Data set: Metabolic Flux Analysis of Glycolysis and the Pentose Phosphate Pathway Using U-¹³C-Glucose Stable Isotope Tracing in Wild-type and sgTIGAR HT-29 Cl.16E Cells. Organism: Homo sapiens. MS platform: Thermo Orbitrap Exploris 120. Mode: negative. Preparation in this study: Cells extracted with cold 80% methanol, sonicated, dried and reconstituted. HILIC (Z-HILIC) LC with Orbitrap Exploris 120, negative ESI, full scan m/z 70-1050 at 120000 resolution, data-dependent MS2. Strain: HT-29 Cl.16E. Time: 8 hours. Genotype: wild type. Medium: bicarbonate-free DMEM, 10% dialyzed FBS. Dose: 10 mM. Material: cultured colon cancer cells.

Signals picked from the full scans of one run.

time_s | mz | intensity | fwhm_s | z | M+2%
351 | 997.6423 | 1.8e5 | 1 | - | -
351 | 654.0822 | 1.3e6 | 2 | 1 | -
351 | 73.0206 | 1.0e6 | 8 | - | -
351 | 113.0155 | 6.2e5 | 2 | - | -
351 | 379.5420 | 2.7e5 | 2 | 2 | -
351 | 476.0784 | 2.3e5 | 2 | - | -
351 | 112.0517 | 1.4e6 | 12 | 1 | -
351 | 963.0947 | 5.0e5 | 3 | 1 | -
351 | 409.9538 | 3.2e5 | 4 | - | -
351 | 676.0640 | 2.9e5 | 3 | - | -
351 | 887.1004 | 2.9e5 | 3 | - | -
351 | 985.0762 | 2.6e5 | 3 | - | -
352 | 196.0365 | 7.9e5 | 3 | - | -
352 | 752.0596 | 6.3e5 | 3 | 1 | -
352 | 541.0231 | 5.6e5 | 4 | - | -
352 | 774.0415 | 3.5e5 | 2 | - | -
352 | 244.9972 | 2.5e5 | 2 | - | -
352 | 300.8662 | 2.3e5 | 3 | - | -
352 | 872.0186 | 2.4e5 | 2 | - | -
352 | 497.1018 | 1.8e5 | 2 | - | -
352 | 196.0366 | 9.1e5 | 2 | - | -
352 | 194.9465 | 7.1e5 | 2 | - | -
352 | 113.0155 | 6.4e5 | 1 | - | -
352 | 329.9874 | 5.7e5 | 4 | - | -
352 | 351.9692 | 5.2e5 | 2 | - | -
352 | 168.9893 | 3.9e5 | 17 | - | -
352 | 563.0051 | 3.5e5 | 2 | - | -
352 | 660.9825 | 3.5e5 | 2 | - | -
352 | 639.0001 | 2.9e5 | 2 | - | -
352 | 894.0003 | 2.1e5 | 1 | - | -
352 | 111.0088 | 1.8e6 | 3 | - | -
352 | 195.0331 | 1.1e6 | 3 | - | -
352 | 115.0222 | 3.7e5 | 4 | - | -
352 | 427.9641 | 2.7e5 | 2 | - | -
352 | 471.9281 | 2.3e5 | 2 | - | -
352 | 682.9645 | 2.0e5 | 1 | - | -
352 | 449.9463 | 2.0e5 | 2 | - | -
353 | 318.8768 | 4.9e5 | 4 | - | -
353 | 547.9231 | 2.4e5 | 2 | - | -
353 | 569.9050 | 1.8e5 | 1 | - | -
353 | 196.0365 | 7.5e5 | 2 | - | -
353 | 175.0158 | 2.7e5 | 4 | - | -
353 | 203.0230 | 2.3e5 | 5 | - | -
353 | 86.0328 | 3.2e5 | 1 | - | -
353 | 116.9285 | 2.7e5 | 2 | - | -
354 | 216.9284 | 3.4e5 | 5 | - | -
354 | 133.0327 | 2.4e5 | 1 | - | -
354 | 132.0293 | 2.1e5 | 1 | - | -
354 | 219.0622 | 1.9e5 | 2 | - | -
354 | 456.8461 | 3.2e5 | 5 | - | -
354 | 130.0227 | 7.1e5 | 1 | - | -
354 | 134.0472 | 5.0e5 | 5 | - | -
354 | 87.0362 | 3.3e5 | 1 | - | -
354 | 194.9058 | 3.2e5 | 2 | - | -
354 | 238.9104 | 2.2e5 | 6 | - | -
354 | 576.8051 | 1.9e5 | 4 | - | -
354 | 336.8874 | 3.6e5 | 5 | - | -
355 | 134.0360 | 4.8e5 | 1 | - | -
355 | 131.0260 | 4.3e5 | 1 | - | -
355 | 165.0193 | 3.2e5 | 2 | 1 | -
355 | 176.0192 | 2.9e5 | 1 | - | -
355 | 115.0222 | 5.2e5 | 1 | - | -
355 | 121.0295 | 2.8e5 | 3 | 1 | -
355 | 141.0169 | 1.8e6 | 4 | - | -
355 | 179.0292 | 3.4e5 | 1 | - | -
355 | 92.0345 | 2.3e5 | 2 | - | -
355 | 175.0158 | 1.9e6 | 1 | - | -
355 | 173.0091 | 7.2e5 | 5 | 1 | -
356 | 265.0426 | 1.9e6 | 2 | - | -
356 | 178.0259 | 1.1e6 | 2 | - | -
356 | 114.0189 | 7.1e5 | 3 | - | -
356 | 134.0472 | 7.1e5 | 2 | - | -
356 | 176.0192 | 5.2e5 | 2 | - | -
356 | 385.0014 | 2.6e5 | 2 | - | -
356 | 129.0194 | 1.8e6 | 2 | - | -
356 | 87.0362 | 1.7e6 | 2 | - | -
356 | 85.0295 | 1.7e6 | 2 | - | -
356 | 89.0429 | 1.5e6 | 3 | - | -
356 | 177.0226 | 1.1e6 | 2 | - | -
356 | 112.0122 | 1.1e6 | 2 | - | -
356 | 131.0261 | 1.0e6 | 2 | - | -
356 | 134.0361 | 8.8e5 | 2 | - | -
356 | 173.0092 | 8.5e5 | 2 | 1 | -
356 | 115.0222 | 6.8e5 | 2 | - | -
356 | 179.0293 | 4.9e5 | 1 | - | -
356 | 282.9577 | 4.7e5 | 6 | - | -
356 | 116.0256 | 3.2e5 | 7 | - | -
356 | 260.8923 | 2.8e5 | 6 | - | -
356 | 200.9546 | 2.3e5 | 6 | - | -
357 | 74.0239 | 8.8e5 | 2 | - | -
357 | 72.0172 | 5.9e5 | 2 | - | -
357 | 296.0565 | 5.2e5 | 2 | - | -
357 | 71.0139 | 1.8e6 | 5 | - | -
357 | 73.0206 | 1.1e6 | 2 | - | -
357 | 134.0472 | 8.0e5 | 7 | - | -
357 | 365.5200 | 2.1e5 | 2 | - | -
357 | 342.8953 | 2.5e5 | 5 | - | -
358 | 364.9607 | 2.6e5 | 5 | - | -
358 | 194.9058 | 6.0e5 | 2 | - | -
358 | 146.9660 | 4.7e5 | 3 | - | -
358 | 116.9286 | 4.7e5 | 5 | - | -
358 | 134.8947 | 4.2e5 | 7 | - | -
358 | 327.0705 | 3.3e5 | 3 | - | -
358 | 201.0255 | 1.5e6 | 14 | - | -
358 | 195.0331 | 2.4e5 | 2 | - | -
358 | 135.0506 | 2.1e5 | 7 | - | -
358 | 92.0344 | 2.7e5 | 2 | - | -
359 | 119.0171 | 1.4e6 | 1 | - | -
359 | 178.9727 | 3.4e5 | 7 | - | -
359 | 583.0609 | 2.5e5 | 1 | - | -
359 | 197.0397 | 2.1e5 | 1 | - | -
359 | 116.0071 | 8.6e5 | 2 | - | -
359 | 387.1173 | 3.9e5 | 3 | - | -
359 | 545.1048 | 3.3e5 | 9 | - | -
359 | 128.0353 | 3.1e5 | 3 | - | -
359 | 567.0868 | 3.0e5 | 2 | 1 | -
359 | 241.0595 | 2.0e5 | 2 | - | -
359 | 766.1269 | 1.9e5 | 2 | - | -
359 | 551.1130 | 1.8e5 | 2 | - | -
359 | 744.1446 | 1.8e5 | 6 | - | -
360 | 130.0874 | 3.2e5 | 6 | - | -
360 | 728.1710 | 3.7e5 | 8 | - | -
360 | 306.0766 | 3.4e5 | 11 | 1 | -
360 | 246.0205 | 1.8e5 | 7 | - | -
360 | 71.0139 | 1.9e6 | 2 | - | -
360 | 192.0617 | 9.6e5 | 1 | - | -
360 | 851.2162 | 3.0e5 | 6 | - | -
360 | 630.1939 | 1.4e6 | 6 | - | -
360 | 280.0356 | 9.4e5 | 6 | - | -
360 | 122.9853 | 8.6e5 | 2 | - | -
360 | 193.0651 | 7.9e5 | 1 | - | -
360 | 88.0404 | 4.3e5 | 4 | - | -
360 | 1012.2994 | 3.5e5 | 4 | 1 | -
360 | 548.1908 | 3.2e5 | 4 | 1 | -
361 | 791.2780 | 1.9e6 | 4 | 1 | 9
361 | 646.1677 | 8.9e5 | 6 | - | -
361 | 829.2339 | 7.1e5 | 5 | - | -
361 | 72.9931 | 6.2e5 | 7 | - | -
361 | 974.3437 | 6.1e5 | 4 | 1 | -
361 | 113.0155 | 4.8e5 | 2 | - | -
361 | 996.3259 | 4.0e5 | 5 | - | -
361 | 731.2569 | 3.4e5 | 4 | 1 | -
361 | 73.0407 | 3.1e5 | 1 | - | -
361 | 914.3229 | 2.3e5 | 4 | 1 | -
361 | 172.0008 | 2.2e5 | 2 | - | -
361 | 507.1366 | 1.9e5 | 2 | - | -
361 | 145.0619 | 1.1e6 | 2 | 1 | 25
361 | 74.0239 | 7.7e5 | 6 | 1 | 25
361 | 171.0411 | 4.2e5 | 2 | - | -
361 | 92.0345 | 4.0e5 | 9 | - | -
361 | 425.1459 | 3.4e5 | 4 | - | -
361 | 194.0684 | 3.2e5 | 2 | - | -
361 | 91.0311 | 3.2e5 | 7 | - | -
361 | 153.0306 | 1.8e5 | 2 | - | -
361 | 192.0618 | 1.6e6 | 1 | - | -
361 | 111.0089 | 1.2e6 | 2 | - | -
361 | 122.9853 | 8.2e5 | 2 | - | -
361 | 89.0244 | 7.6e5 | 7 | - | -
361 | 72.0172 | 5.8e5 | 5 | - | -
361 | 74.9998 | 3.0e5 | 6 | - | -
361 | 408.0117 | 1.3e6 | 3 | 1 | -
361 | 196.0365 | 5.9e5 | 2 | - | -
361 | 113.0155 | 4.8e5 | 7 | - | -
361 | 73.0407 | 3.1e5 | 1 | - | -
361 | 631.1974 | 2.6e5 | 5 | 1 | -
361 | 830.2373 | 2.0e5 | 3 | - | -
362 | 111.0088 | 1.3e6 | 2 | - | -
362 | 205.0740 | 8.0e5 | 2 | - | -
362 | 402.9949 | 7.0e5 | 3 | 1 | -
362 | 410.0183 | 6.0e5 | 3 | - | -
362 | 207.0808 | 4.6e5 | 2 | - | -
362 | 201.0710 | 3.9e5 | 6 | - | -
362 | 134.0369 | 3.4e5 | 2 | - | -
362 | 411.0217 | 3.4e5 | 3 | - | -
362 | 813.2604 | 9.3e5 | 5 | 1 | 8
362 | 185.0568 | 5.0e5 | 2 | - | -
362 | 128.0354 | 4.3e5 | 8 | - | -
362 | 206.0774 | 2.1e5 | 2 | - | -
362 | 159.0775 | 2.0e5 | 2 | - | -
362 | 88.9880 | 1.9e5 | 9 | - | -
362 | 202.0788 | 1.2e6 | 5 | 1 | -
362 | 203.0866 | 6.8e5 | 5 | - | -
362 | 690.2164 | 2.8e5 | 6 | - | -
362 | 933.2189 | 1.9e5 | 5 | - | -
362 | 360.5278 | 1.8e5 | 2 | - | -
363 | 112.0121 | 4.6e5 | 4 | - | -
363 | 114.0188 | 3.5e5 | 9 | - | -
363 | 168.0469 | 2.2e5 | 5 | - | -
363 | 136.0436 | 5.2e5 | 1 | - | -
363 | 192.0231 | 3.0e5 | 9 | - | -
363 | 835.2425 | 2.1e5 | 6 | - | -
363 | 88.0404 | 4.8e5 | 4 | - | -
363 | 197.0398 | 3.5e5 | 6 | - | -
363 | 135.0403 | 1.4e6 | 2 | - | -
363 | 712.1971 | 5.2e5 | 8 | - | -
363 | 327.0704 | 3.7e5 | 3 | - | -
363 | 178.0461 | 3.3e5 | 2 | - | -
363 | 177.0427 | 2.6e5 | 2 | - | -
363 | 895.2629 | 2.3e5 | 6 | - | -
363 | 90.0471 | 1.9e5 | 2 | - | -
